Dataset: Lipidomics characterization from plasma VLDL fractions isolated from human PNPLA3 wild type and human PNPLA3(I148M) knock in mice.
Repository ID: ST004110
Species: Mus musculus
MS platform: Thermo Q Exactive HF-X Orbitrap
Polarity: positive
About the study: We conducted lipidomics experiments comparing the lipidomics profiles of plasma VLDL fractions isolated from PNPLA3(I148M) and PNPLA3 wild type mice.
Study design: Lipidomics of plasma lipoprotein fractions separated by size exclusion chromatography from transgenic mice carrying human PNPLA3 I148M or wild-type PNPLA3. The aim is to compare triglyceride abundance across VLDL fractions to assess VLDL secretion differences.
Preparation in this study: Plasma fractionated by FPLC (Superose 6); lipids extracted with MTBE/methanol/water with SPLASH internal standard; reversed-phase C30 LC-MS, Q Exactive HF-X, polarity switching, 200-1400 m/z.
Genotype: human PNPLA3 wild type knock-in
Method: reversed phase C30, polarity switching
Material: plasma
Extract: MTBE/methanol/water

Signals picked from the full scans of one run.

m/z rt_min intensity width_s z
858.6005 12.50 1.5e6 10 1
805.5553 12.55 1.1e7 11 -
805.0527 12.55 1.2e6 11 -
820.5248 12.55 1.2e6 11 1
1185.3459 12.55 1.1e6 7 -
782.4843 12.57 2.9e6 10 1
826.6070 12.58 1.1e6 11 1
782.5703 12.59 5.6e8 10 1
804.5517 12.59 2.1e7 11 -
790.5379 12.59 2.7e6 8 1
793.5604 12.59 2.6e6 7 2
783.5049 12.59 1.2e6 9 -
410.7617 12.59 1.1e6 12 2
801.5440 12.59 9.6e5 9 -
808.5853 12.67 1.0e8 11 1
830.5674 12.67 4.1e6 8 1
723.6017 12.68 4.1e6 6 1
707.6061 12.68 3.3e6 6 1
202.1417 12.68 1.0e6 11 -
820.5854 12.73 2.4e6 8 1
782.0622 12.74 1.2e6 6 -
758.4888 12.78 5.3e6 12 -
769.5605 12.78 3.2e6 11 2
777.5423 12.79 1.5e6 8 2
758.1910 12.79 1.2e6 9 2
224.8775 12.79 9.3e5 10 -
758.5702 12.80 9.1e8 11 1
780.5516 12.80 2.3e7 14 1
398.7620 12.80 1.2e6 10 -
758.9690 12.80 1.1e6 10 1
1159.3320 12.80 1.0e6 9 2
796.5262 12.82 1.5e6 12 -
781.0528 12.82 1.2e6 12 -
1148.3410 12.83 1.5e6 9 2
802.6058 12.83 9.6e5 12 1
705.5899 12.85 1.6e6 9 1
758.7445 12.85 1.0e6 10 -
758.5054 12.88 3.1e6 5 -
784.5853 12.92 9.3e7 11 1
740.5230 12.92 4.0e6 7 1
522.5975 12.94 6.2e6 8 1
834.6019 12.94 2.8e6 11 1
790.5753 12.94 2.4e6 10 1
680.4807 12.98 8.6e6 18 1
773.6884 12.98 1.5e6 34 -
663.4542 12.99 1.1e7 17 1
751.5185 12.99 7.9e6 12 1
766.5384 12.99 3.3e6 8 1
723.5153 12.99 2.4e6 12 1
685.4361 13.01 4.0e6 12 1
747.5235 13.01 2.3e6 12 1
837.5907 13.01 1.3e6 12 1
729.6617 13.01 1.0e6 15 1
707.4919 13.03 1.6e6 13 1
726.4632 13.03 1.4e6 12 1
723.6020 13.04 9.0e6 12 1
343.1727 13.07 9.7e5 12 1
225.1710 13.09 3.4e6 14 -
703.6302 13.09 3.1e6 12 1
211.1554 13.09 1.3e6 14 1
725.6085 13.09 1.1e6 12 -
707.6066 13.10 5.5e6 13 1
820.5860 13.10 5.1e6 10 1
271.1514 13.10 1.3e6 16 -
716.5227 13.16 2.6e6 7 1
796.5852 13.17 3.4e6 9 1
775.5956 13.19 1.1e7 11 1
753.6141 13.20 3.2e8 11 1
764.6024 13.20 9.7e5 11 2
752.6084 13.22 2.1e7 10 -
627.5349 13.22 9.1e6 8 1
887.5652 13.22 6.8e6 6 1
975.6271 13.22 1.4e6 7 1
904.5916 13.23 3.0e7 7 1
909.5466 13.23 2.2e6 8 1
747.5733 13.25 1.6e6 12 1
742.5400 13.25 1.0e6 9 1
784.5856 13.26 6.7e7 12 1
792.5904 13.28 4.9e6 12 1
818.6064 13.29 3.6e6 11 1
789.6833 13.29 1.6e6 19 -
746.5706 13.31 3.5e6 12 -
810.6004 13.32 8.1e6 16 -
748.5289 13.32 5.7e6 7 1
812.6073 13.32 1.2e6 14 -
774.6907 13.32 9.5e5 32 -
745.6574 13.33 1.3e6 10 1
723.6021 13.37 9.7e6 47 1
707.6068 13.37 5.8e6 46 1
811.6047 13.37 4.1e6 16 -
766.5752 13.39 5.3e6 11 1
880.5922 13.39 1.2e6 7 1
687.6359 13.44 1.3e6 50 -
703.6311 13.45 3.3e6 46 1
796.5859 13.50 9.3e6 11 1
711.5672 13.53 4.9e6 8 1
271.1515 13.59 1.5e6 50 -
750.5446 13.62 2.0e6 8 1
684.2040 13.66 8.3e6 7 1
261.1098 13.68 1.0e6 49 -
742.5754 13.69 1.3e6 12 1
772.5860 13.74 1.2e7 11 1
768.5912 13.74 8.9e6 13 1
794.6067 13.74 7.8e6 14 1
724.5290 13.74 1.9e6 9 1
327.2505 13.80 1.3e6 44 -
713.6563 13.87 1.5e6 17 -
343.1727 13.87 1.2e6 46 -
860.6172 13.90 2.6e6 9 1
735.6373 13.90 1.7e6 15 1
834.6016 13.98 1.4e8 10 1
208.6455 13.98 1.3e6 10 2
208.6519 13.98 9.8e5 10 2
856.5833 13.99 5.6e6 10 1
744.5907 13.99 3.2e6 11 1
731.6068 14.01 5.9e6 10 1
734.5700 14.02 3.3e7 10 1
756.5518 14.02 1.2e6 10 1
760.5859 14.12 3.6e8 11 1
771.5757 14.12 1.7e6 8 2
782.5674 14.14 1.6e7 11 1
798.6011 14.14 1.2e6 11 1
789.6832 14.20 1.5e6 34 -
808.5833 14.20 1.4e6 23 -
786.6013 14.21 2.5e7 16 1
745.6568 14.21 1.3e6 11 -
725.6081 14.24 1.1e6 10 -
708.6098 14.25 2.0e6 11 1
783.6358 14.25 1.4e6 11 1
792.5542 14.27 4.9e6 7 1
810.6018 14.37 3.6e8 10 1
832.5831 14.37 1.6e7 9 1
202.6457 14.37 3.8e6 10 2
202.8963 14.37 1.9e6 10 -
833.0853 14.37 1.0e6 7 1
202.6517 14.39 2.9e6 10 2
821.5912 14.39 1.7e6 7 2
202.9025 14.39 1.5e6 9 -
757.6221 14.39 1.3e6 9 1
837.6205 14.45 3.6e6 20 1
809.6538 14.49 1.0e6 10 -
1005.8576 14.50 2.4e7 9 1
1042.9318 14.50 1.1e6 9 -
983.8758 14.52 3.5e7 10 1
1027.9133 14.52 3.2e6 9 1
1000.9027 14.52 2.6e6 10 1
1043.9429 14.52 1.6e6 11 1
1021.8316 14.52 1.4e6 9 1
1067.9452 14.52 9.8e5 9 -
550.6288 14.53 7.3e6 7 1
1071.9397 14.53 5.7e6 10 1
1068.9445 14.53 1.3e6 9 -
963.9071 14.56 8.4e6 9 1
797.5909 14.59 1.8e6 8 2
786.6017 14.61 4.0e8 11 1
808.5832 14.61 1.7e7 10 1
809.0843 14.62 1.0e6 9 -
768.5548 14.68 9.2e6 8 1
818.6068 14.77 1.0e6 12 1
848.6173 14.87 1.5e6 11 1
744.5550 14.90 3.0e6 6 1
796.6221 14.90 9.7e5 14 1
758.2228 15.02 8.8e6 7 1
774.6018 15.02 3.1e6 13 1
836.6171 15.04 3.1e6 10 1
261.1097 15.04 1.0e6 336 -
812.6173 15.05 3.7e7 11 1
776.5600 15.08 4.1e6 8 1
820.6226 15.08 1.7e6 13 1
746.6064 15.21 4.1e6 16 1
720.5907 15.21 1.6e6 14 1
824.6170 15.28 3.2e6 13 1
778.5754 15.38 3.8e6 8 1
752.5593 15.50 2.2e6 7 1
800.6171 15.51 6.6e6 13 1
796.6221 15.55 2.3e6 13 1
838.6328 15.55 1.5e6 12 1
785.6539 15.67 5.2e6 11 1
762.6014 15.77 5.9e6 12 1
754.5754 15.80 2.3e6 8 1
772.6221 15.81 1.5e6 13 1
759.6382 15.83 3.1e6 11 1
788.6172 15.87 4.3e7 11 1
811.6694 15.89 1.5e7 10 1
605.5843 15.95 1.7e6 6 1
610.5403 15.95 1.6e6 6 1
730.5753 16.00 1.2e6 7 1
225.1710 16.12 4.1e6 407 -
838.6327 16.12 2.0e6 12 1
785.6539 16.14 4.6e6 10 1
832.2414 16.18 7.0e6 6 -
833.2420 16.18 6.1e6 6 1
814.6328 16.30 3.1e6 13 1
799.6696 16.40 3.3e6 10 1
804.5914 16.63 1.1e6 7 1
773.6539 16.66 1.4e6 11 1
806.6066 16.86 1.8e6 7 1
799.6695 16.87 1.4e6 11 1
906.2600 16.98 5.0e6 6 1
813.6851 17.01 5.3e7 10 1
